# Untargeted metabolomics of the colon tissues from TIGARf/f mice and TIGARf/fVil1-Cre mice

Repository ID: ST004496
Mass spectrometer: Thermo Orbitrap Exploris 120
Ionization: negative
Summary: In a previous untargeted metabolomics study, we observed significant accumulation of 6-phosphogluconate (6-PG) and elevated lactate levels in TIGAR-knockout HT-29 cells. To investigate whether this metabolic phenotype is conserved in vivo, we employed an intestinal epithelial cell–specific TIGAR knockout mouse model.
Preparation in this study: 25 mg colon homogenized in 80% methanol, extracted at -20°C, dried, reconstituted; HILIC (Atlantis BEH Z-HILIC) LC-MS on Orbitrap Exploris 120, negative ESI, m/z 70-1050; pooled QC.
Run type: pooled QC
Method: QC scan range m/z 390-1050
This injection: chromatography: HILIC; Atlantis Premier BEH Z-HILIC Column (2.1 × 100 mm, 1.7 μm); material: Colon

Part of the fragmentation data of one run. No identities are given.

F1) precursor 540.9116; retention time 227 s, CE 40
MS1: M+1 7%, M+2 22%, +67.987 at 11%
344.9586 2
326.3418 2
246.9806 5
203.0873 100
202.9775 2
202.0788 87
201.0714 41
141.0170 7
59.0139 8

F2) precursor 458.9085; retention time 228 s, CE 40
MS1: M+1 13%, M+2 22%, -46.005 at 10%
262.9549 2
219.0812 2
203.0873 100
202.9769 4
202.0788 94
201.0714 50
141.0174 4
59.0139 9

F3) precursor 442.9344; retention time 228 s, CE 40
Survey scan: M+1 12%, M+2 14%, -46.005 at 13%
246.9820 3
219.0829 2
203.0870 100
202.9779 3
202.0788 97
201.0715 41
141.0176 4
59.0139 8

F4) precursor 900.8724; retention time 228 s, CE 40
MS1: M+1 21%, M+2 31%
246.9814 4
219.0826 2
203.0871 100
202.9769 3
202.0788 89
201.0713 43
201.0492 3
141.0166 2
61.9885 3

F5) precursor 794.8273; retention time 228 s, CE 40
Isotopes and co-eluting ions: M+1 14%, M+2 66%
222.9362 3
219.0821 2
203.0869 100
202.9799 2
202.0788 98
201.0714 38

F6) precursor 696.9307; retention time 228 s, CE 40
219.0805 4
203.0872 100
202.9780 3
202.0788 93
202.0532 3
201.0714 42
141.0171 2
116.9726 2
59.0139 3

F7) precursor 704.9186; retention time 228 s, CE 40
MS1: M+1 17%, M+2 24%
328.9858 6
246.9820 8
219.0826 4
203.0872 100
202.0788 81
201.0715 36
141.0166 8
59.0138 7

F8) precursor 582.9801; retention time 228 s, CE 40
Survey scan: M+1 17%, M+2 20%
304.9414 3
219.0808 3
203.0872 100
202.0788 91
202.0533 2
201.0714 35
141.0172 6
59.0139 5

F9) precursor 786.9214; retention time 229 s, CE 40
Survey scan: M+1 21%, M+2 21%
410.9898 3
246.9821 9
203.0869 100
202.9776 3
202.0788 88
201.0714 35
141.0172 3
59.0140 5

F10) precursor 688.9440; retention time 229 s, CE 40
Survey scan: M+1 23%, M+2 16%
410.9865 3
328.9865 6
246.9810 8
203.0874 100
202.0788 89
201.0716 42
141.0172 6
59.0140 7

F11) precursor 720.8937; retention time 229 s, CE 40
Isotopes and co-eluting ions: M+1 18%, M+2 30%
426.9579 3
328.9836 4
246.9814 7
203.0869 100
202.9798 2
202.0788 87
201.0714 40
141.0173 5
59.0139 4

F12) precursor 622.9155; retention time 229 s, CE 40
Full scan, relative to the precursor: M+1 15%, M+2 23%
328.9857 4
246.9816 6
203.0872 100
202.0788 93
201.0717 37
141.0171 5
59.0139 7

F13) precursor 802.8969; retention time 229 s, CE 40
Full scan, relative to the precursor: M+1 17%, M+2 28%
246.9819 6
219.0803 3
203.0870 100
202.9774 3
202.0788 89
201.0717 40
141.0172 4
61.9889 2
59.0139 4

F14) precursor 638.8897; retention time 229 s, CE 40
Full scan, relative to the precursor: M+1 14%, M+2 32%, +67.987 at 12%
344.9557 2
203.0871 100
202.9780 3
202.0788 89
201.0715 41
141.0173 3
59.0140 4

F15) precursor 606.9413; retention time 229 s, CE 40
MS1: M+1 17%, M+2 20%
328.9857 5
246.9824 7
219.0814 3
203.0872 100
202.0788 88
201.0716 32
141.0178 6
59.0140 7

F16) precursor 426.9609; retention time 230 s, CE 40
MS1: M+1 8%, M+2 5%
246.9812 5
219.0820 2
203.0870 100
202.0788 88
201.0714 39
141.0175 6
59.0139 9

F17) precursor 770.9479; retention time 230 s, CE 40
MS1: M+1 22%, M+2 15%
410.9883 6
328.9864 3
246.9807 8
219.0824 2
203.0872 100
202.9777 3
202.0788 81
201.0716 44
141.0173 5
59.0140 5

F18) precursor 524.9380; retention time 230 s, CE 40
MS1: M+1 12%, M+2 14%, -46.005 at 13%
246.9812 3
203.0871 100
202.9774 2
202.0788 85
201.0714 41
141.0171 5
59.0139 6

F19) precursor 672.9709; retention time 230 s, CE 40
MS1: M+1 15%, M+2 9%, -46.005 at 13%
410.9874 3
328.9852 9
246.9823 9
219.0838 2
203.0874 100
202.0788 97
202.0539 2
201.0720 45
152.9072 2
141.0176 8
59.0141 6

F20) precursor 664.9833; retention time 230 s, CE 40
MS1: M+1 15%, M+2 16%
318.7750 2
304.9414 3
259.0656 2
222.9374 4
219.0829 3
203.0872 100
202.9765 2
202.0788 94
201.0716 42
141.0173 7
116.9726 4
61.9884 2
59.0141 6

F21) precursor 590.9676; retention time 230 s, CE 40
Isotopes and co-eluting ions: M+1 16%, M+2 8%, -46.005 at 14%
328.9860 6
246.9820 7
219.0822 3
203.0874 100
202.9783 3
202.0788 90
201.0719 42
141.0174 7
59.0141 6

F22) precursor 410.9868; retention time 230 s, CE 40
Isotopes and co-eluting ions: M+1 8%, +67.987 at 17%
405.4742 2
246.9815 11
203.0874 100
202.9778 3
202.0788 98
201.0716 47
141.0172 5
59.0140 9

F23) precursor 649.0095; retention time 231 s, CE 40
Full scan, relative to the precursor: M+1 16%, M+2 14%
612.5626 2
305.0214 3
222.9371 5
219.0823 3
203.0872 100
202.9785 3
202.0788 85
201.0719 40
141.0166 11
116.9728 3
59.0140 6

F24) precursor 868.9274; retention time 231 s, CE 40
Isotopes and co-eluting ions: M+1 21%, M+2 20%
565.6113 2
410.9817 2
352.0736 2
246.9822 6
219.0814 3
208.0248 2
203.0872 100
202.9774 3
202.0788 89
202.0571 2
201.0718 35
141.0179 2
59.0142 3

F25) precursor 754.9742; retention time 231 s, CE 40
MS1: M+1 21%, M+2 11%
410.9856 5
328.9864 6
246.9816 8
219.0812 2
203.0868 100
202.0788 87
201.0715 41
141.0171 8
59.0140 5

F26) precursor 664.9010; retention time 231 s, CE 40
304.9409 3
222.9377 4
219.0811 3
203.0873 100
203.0338 3
202.9773 3
202.0788 86
202.0568 3
201.0713 40
141.0172 7
116.9728 3
59.0141 5

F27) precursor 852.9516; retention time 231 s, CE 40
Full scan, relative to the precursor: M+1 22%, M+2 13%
410.9836 4
246.9823 7
219.0834 3
203.0873 100
202.9782 3
202.0788 94
201.0720 33
141.0175 4
61.9885 3
59.0141 2

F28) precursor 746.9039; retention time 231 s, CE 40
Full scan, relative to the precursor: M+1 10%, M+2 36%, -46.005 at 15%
716.0528 2
625.9704 2
386.9439 3
304.9423 3
250.7470 2
238.9176 2
203.0871 100
203.0524 2
202.1154 3
202.0788 92
201.0716 42
141.0169 4
116.9728 4

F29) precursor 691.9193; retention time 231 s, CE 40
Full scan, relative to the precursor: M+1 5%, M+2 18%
555.9921 2
522.0563 2
331.9615 3
203.0874 98
202.9795 3
202.0788 100
201.0719 41
169.8857 3
91.0663 2
61.9886 8

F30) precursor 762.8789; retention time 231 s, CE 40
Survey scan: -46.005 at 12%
222.9364 3
203.0872 100
203.0217 2
202.9792 3
202.0788 91
202.0558 2
201.0716 38
141.0172 3
